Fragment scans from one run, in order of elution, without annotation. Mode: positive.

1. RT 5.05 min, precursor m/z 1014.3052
147.080 7
187.149 11
226.125 6
244.136 37
245.135 9
296.170 6
315.153 6
341.190 100
342.192 20
395.246 6
466.281 10
526.280 7
583.337 5
652.363 8

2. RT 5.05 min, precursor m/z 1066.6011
120.083 10
169.139 11
173.132 19
201.129 21
244.136 35
245.119 42
296.206 13
300.199 11
341.192 100
342.194 26
455.282 11
583.341 26
638.366 11
827.455 11

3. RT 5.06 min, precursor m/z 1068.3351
173.133 21
197.133 18
201.130 13
244.135 31
245.119 42
302.177 12
341.190 100
342.192 28
583.338 35
584.341 13
1065.136 67
1065.640 77
1066.141 62
1066.642 33

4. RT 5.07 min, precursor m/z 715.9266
110.074 20
183.153 18
188.075 53
205.102 46
211.149 25
292.136 57
365.201 100
366.204 22
393.246 34
402.186 19
478.288 70
479.291 22
688.428 50
689.430 20

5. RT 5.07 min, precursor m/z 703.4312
86.100 62
136.079 100
181.101 33
183.154 29
197.133 20
199.185 83
227.180 74
231.176 73
258.112 38
292.137 80
405.221 20
421.182 53
534.268 26
647.354 51

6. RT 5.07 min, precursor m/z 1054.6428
136.078 57
199.186 29
211.147 22
227.181 51
258.114 29
292.135 74
390.248 21
421.184 49
441.317 44
518.309 37
534.267 24
647.355 86
648.359 33
1054.642 100

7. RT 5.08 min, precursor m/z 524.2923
86.098 29
120.084 79
132.104 29
171.080 65
172.112 19
183.153 87
200.108 25
211.148 45
219.085 72
247.083 20
339.211 100
340.215 25
344.134 21
410.250 49

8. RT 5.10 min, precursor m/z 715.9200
110.072 18
183.151 18
188.074 48
205.099 40
211.146 18
292.133 47
365.197 100
366.201 22
393.242 25
402.180 19
478.283 67
479.285 20
688.420 38
689.422 19

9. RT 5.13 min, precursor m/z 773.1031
150.060 25
199.110 27
200.141 100
227.105 68
228.138 30
245.131 19
249.130 24
326.175 30
342.185 38
455.269 30
475.228 51
583.330 96
584.332 35
638.360 39

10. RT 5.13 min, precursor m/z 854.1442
173.129 52
187.145 16
200.142 49
201.126 24
227.105 22
228.137 19
244.131 59
326.176 17
341.186 100
342.187 33
583.329 48
584.335 16
638.355 23
834.480 21

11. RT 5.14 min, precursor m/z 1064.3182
120.082 5
147.078 6
173.131 11
201.126 9
244.132 26
245.134 7
284.162 4
302.176 6
341.187 100
342.189 19
343.190 4
395.234 5
488.257 5
526.273 6

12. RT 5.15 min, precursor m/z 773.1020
150.059 25
199.110 29
200.141 100
227.105 79
228.137 32
249.129 23
326.173 35
342.184 33
455.269 41
472.296 19
475.226 34
583.330 90
584.333 31
638.356 36

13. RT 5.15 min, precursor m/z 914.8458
226.122 27
227.105 68
249.130 28
326.174 47
340.165 44
342.185 28
453.251 49
455.268 35
475.227 97
583.329 100
584.335 34
638.357 34
653.369 72
654.372 28

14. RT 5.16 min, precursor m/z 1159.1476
227.105 44
326.175 36
455.269 14
475.227 100
476.230 24
583.329 43
584.333 17
603.283 12
638.354 17
865.484 17
1032.619 15
1057.548 52
1058.551 26
1059.550 15

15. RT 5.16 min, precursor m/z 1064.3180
120.082 5
147.077 5
173.130 12
201.124 9
244.132 29
245.132 5
284.164 5
296.165 4
302.176 6
341.186 100
342.189 26
395.234 6
488.257 5
526.275 6

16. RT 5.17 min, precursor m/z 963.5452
86.098 37
136.076 100
169.135 71
197.130 56
227.103 37
231.173 77
258.110 35
299.209 51
441.312 39
583.331 46
798.426 47
871.962 46
928.506 67
929.010 55

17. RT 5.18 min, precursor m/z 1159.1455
227.105 38
249.131 12
326.174 31
455.269 13
475.227 100
476.228 25
583.328 46
584.329 14
638.356 16
865.483 13
1032.621 15
1057.547 58
1058.551 33
1059.546 15

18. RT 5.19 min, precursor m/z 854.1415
86.098 8
120.082 15
147.077 11
173.130 51
187.143 21
195.117 8
201.126 23
215.142 8
244.131 45
245.131 11
278.152 9
284.163 14
341.186 100
342.187 21

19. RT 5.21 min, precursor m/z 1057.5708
227.106 20
245.115 100
296.196 16
340.163 18
341.182 25
342.184 25
453.251 20
455.268 19
475.227 33
583.329 75
584.330 26
638.356 31
827.437 28
1032.615 20

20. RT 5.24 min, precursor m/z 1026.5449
173.129 39
201.124 86
217.134 17
227.105 24
296.199 18
300.194 100
326.173 21
340.162 25
453.248 21
463.257 25
475.226 32
540.270 14
583.324 23
638.354 16

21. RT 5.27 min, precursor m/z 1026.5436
136.076 26
173.129 46
201.124 100
217.135 23
226.123 23
227.105 21
300.194 81
301.195 26
326.170 27
340.161 22
453.245 23
475.224 27
583.328 33
638.353 28

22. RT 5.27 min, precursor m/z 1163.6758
219.114 39
332.199 100
333.201 18
421.175 14
441.309 30
445.283 52
608.347 26
736.406 22
737.408 13
865.449 53
866.452 20
1151.697 23
1152.701 16
1163.678 57

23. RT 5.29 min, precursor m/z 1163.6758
191.119 17
219.114 44
332.198 100
333.201 16
360.194 15
441.309 35
445.282 57
608.348 31
736.405 23
865.449 52
866.451 21
1151.694 26
1152.702 15
1163.678 53

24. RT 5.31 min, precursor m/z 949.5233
201.123 15
245.114 100
246.117 14
300.193 20
340.162 19
342.182 13
365.219 9
453.247 10
455.267 16
583.326 42
584.329 15
638.351 13
827.432 23
828.433 11

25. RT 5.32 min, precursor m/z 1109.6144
197.129 5
263.140 23
296.197 5
300.193 7
340.163 7
360.192 100
361.196 24
453.249 5
459.267 4
638.352 9
707.382 5
933.542 5
1032.608 15
1033.611 9

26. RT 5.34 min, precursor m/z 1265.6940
245.113 100
246.116 10
300.193 11
340.163 10
342.182 9
455.265 15
583.324 54
584.328 18
638.351 15
707.377 7
827.430 42
828.434 19
1032.612 18
1033.611 9

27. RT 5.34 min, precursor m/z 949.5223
201.124 16
226.118 9
245.114 100
246.117 11
300.193 19
340.164 19
342.182 16
453.245 11
455.266 19
583.323 40
584.326 13
638.351 14
827.430 21
828.434 9

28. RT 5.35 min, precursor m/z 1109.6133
197.128 6
263.139 22
264.142 4
300.197 5
340.163 4
360.191 100
361.196 20
453.245 6
463.256 4
638.349 9
834.478 4
933.543 5
1032.609 12
1033.615 7

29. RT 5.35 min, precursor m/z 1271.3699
245.113 100
246.118 12
300.194 14
340.160 9
373.172 10
455.266 11
583.323 42
584.325 17
638.351 15
827.430 31
828.437 19
941.011 9
1032.608 10
1033.614 9

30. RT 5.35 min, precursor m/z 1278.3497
201.126 13
245.114 100
300.191 36
301.196 13
340.163 15
453.247 11
463.259 12
583.321 56
584.327 16
827.427 44
828.431 25
941.016 17
941.508 22
1032.609 13

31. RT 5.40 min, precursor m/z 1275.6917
227.103 32
245.114 24
326.171 29
340.162 20
342.185 19
455.269 19
475.222 100
476.226 30
583.325 68
584.327 23
638.350 38
1032.611 31
1057.527 38
1058.539 18

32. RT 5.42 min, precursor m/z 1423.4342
300.191 32
326.172 45
455.268 31
583.325 100
584.327 37
613.303 33
638.349 75
707.378 34
718.344 71
719.350 33
1032.605 78
1033.613 36
1300.658 70
1301.665 52

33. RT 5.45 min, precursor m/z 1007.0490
201.123 35
226.120 24
227.103 80
249.127 29
300.192 50
326.171 45
340.162 54
342.181 29
453.246 40
455.266 33
475.223 100
583.325 92
584.325 34
638.352 43

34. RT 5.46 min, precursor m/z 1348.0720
227.103 34
300.192 14
326.172 31
340.162 12
455.267 12
475.222 100
476.225 22
583.325 54
584.327 24
638.349 24
1032.606 17
1033.608 12
1057.541 42
1058.546 22

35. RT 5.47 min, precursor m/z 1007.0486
199.107 30
201.124 43
226.118 29
227.103 82
300.192 55
326.171 57
340.162 70
342.180 31
453.246 34
455.265 38
475.221 91
583.324 100
584.328 32
638.353 39

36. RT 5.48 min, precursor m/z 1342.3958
227.104 34
300.192 14
326.172 37
455.267 16
475.223 100
476.225 23
583.323 67
584.329 25
638.353 29
707.376 12
1032.609 25
1033.611 16
1057.539 47
1058.540 29

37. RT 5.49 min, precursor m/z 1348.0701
227.102 34
326.171 37
455.265 18
475.222 100
476.228 26
583.323 62
584.325 29
638.351 19
707.380 15
968.523 13
1032.610 26
1033.609 17
1057.543 40
1058.542 26

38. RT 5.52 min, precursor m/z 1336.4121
227.104 51
296.196 17
326.171 37
455.267 23
457.265 100
458.268 25
583.324 81
584.323 29
585.332 18
638.347 33
1032.608 24
1033.606 17
1039.586 36
1040.585 32

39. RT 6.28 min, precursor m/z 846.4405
119.085 43
120.090 5
129.054 3
135.080 24
281.138 12
282.143 3
415.212 38
416.215 13
437.193 100
438.197 14

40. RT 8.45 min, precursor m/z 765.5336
393.263 100
394.265 26
395.269 4
765.534 47

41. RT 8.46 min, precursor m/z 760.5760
89.060 2
133.088 2
177.111 2
393.262 100
394.266 17

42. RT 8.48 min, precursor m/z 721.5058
184.074 3
365.108 3
721.508 100

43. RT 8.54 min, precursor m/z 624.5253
323.257 3
393.971 3
455.989 3
475.993 3
477.990 4
540.006 12
558.015 4
622.029 100

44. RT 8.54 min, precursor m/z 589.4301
587.549 20
589.430 100

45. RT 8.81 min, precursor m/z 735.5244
365.109 14
587.565 2
735.526 100

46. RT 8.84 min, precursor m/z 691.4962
395.278 6
691.496 100

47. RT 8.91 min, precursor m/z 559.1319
223.063 11
224.064 7
225.047 10
227.041 11
285.012 6
286.011 5
287.008 9
299.062 7
300.061 7
301.059 12
355.073 6
357.069 14
358.072 6
559.133 100

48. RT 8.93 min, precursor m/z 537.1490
168.038 14
223.065 65
224.062 15
225.043 49
266.999 18
281.051 15
285.010 99
286.009 35
299.062 78
300.061 18
355.071 100
356.072 42
357.070 17
371.102 21

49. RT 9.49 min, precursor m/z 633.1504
223.064 9
224.064 4
225.057 6
285.010 5
287.008 4
299.062 8
300.063 6
301.059 8
355.071 10
356.070 10
357.069 18
358.069 5
361.026 5
633.149 100

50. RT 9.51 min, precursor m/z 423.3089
145.083 5
313.272 12
365.087 5
423.309 100

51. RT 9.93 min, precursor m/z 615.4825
451.340 13
540.007 6
615.481 100

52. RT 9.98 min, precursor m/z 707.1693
223.063 4
225.044 3
285.009 3
299.063 6
301.061 5
343.015 3
355.070 6
356.071 6
357.069 7
358.070 3
359.029 5
361.029 5
431.087 3
707.168 100

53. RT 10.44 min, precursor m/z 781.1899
223.062 4
285.009 5
287.011 3
299.063 8
300.061 6
301.062 5
355.069 12
356.067 8
357.068 12
359.025 5
360.033 4
361.028 5
373.096 3
781.187 100

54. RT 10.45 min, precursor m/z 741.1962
149.045 30
167.055 32
225.044 19
239.096 29
281.053 20
299.062 100
300.063 26
301.058 15
344.979 19
355.071 18
359.029 62
360.030 25
415.037 23
429.088 14

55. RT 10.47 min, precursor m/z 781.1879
223.063 5
225.043 5
285.009 6
299.062 10
300.061 6
301.060 6
355.071 14
356.071 10
357.067 12
359.031 7
360.029 4
361.028 6
373.100 4
781.188 100

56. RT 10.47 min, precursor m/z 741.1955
149.045 30
167.055 32
225.044 28
239.095 30
281.052 19
285.010 12
299.062 100
300.062 29
301.060 15
344.977 20
355.071 19
359.028 53
360.030 20
415.038 27

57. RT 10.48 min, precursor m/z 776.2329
223.064 31
225.044 14
285.010 25
297.083 12
299.062 56
300.062 16
355.071 100
356.072 28
357.070 20
359.028 37
360.028 15
371.101 28
372.100 14
429.089 18

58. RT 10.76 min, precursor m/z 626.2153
223.064 2
225.044 2
299.065 2
355.069 4
394.974 2
476.993 2
477.995 3
478.988 3
540.003 3
541.006 10
559.018 4
622.026 9
623.032 100
624.033 23

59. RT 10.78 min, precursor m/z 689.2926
190.898 7
223.062 7
225.044 9
271.194 6
299.060 12
299.225 6
355.069 10
355.287 8
356.074 7
411.351 10
433.336 7
521.383 100
522.384 42
523.401 7

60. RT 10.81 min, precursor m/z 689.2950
190.902 6
383.314 4
411.347 12
433.331 6
521.381 100
522.387 43
523.393 6

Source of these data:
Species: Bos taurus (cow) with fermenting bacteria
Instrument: maXis
Preparation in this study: Ethanol-water extraction (FoodOmics protocol); C18 reverse-phase UHPLC, Bruker maXis Impact HD, ESI positive, MS and MS/MS; sulfadimethoxine internal standard.
Sample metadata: brand: Sun Valley Dairy; method: C18 reverse phase, positive ESI, maXis Impact; extract: ethanol-water (19:1); material: yogurt
Data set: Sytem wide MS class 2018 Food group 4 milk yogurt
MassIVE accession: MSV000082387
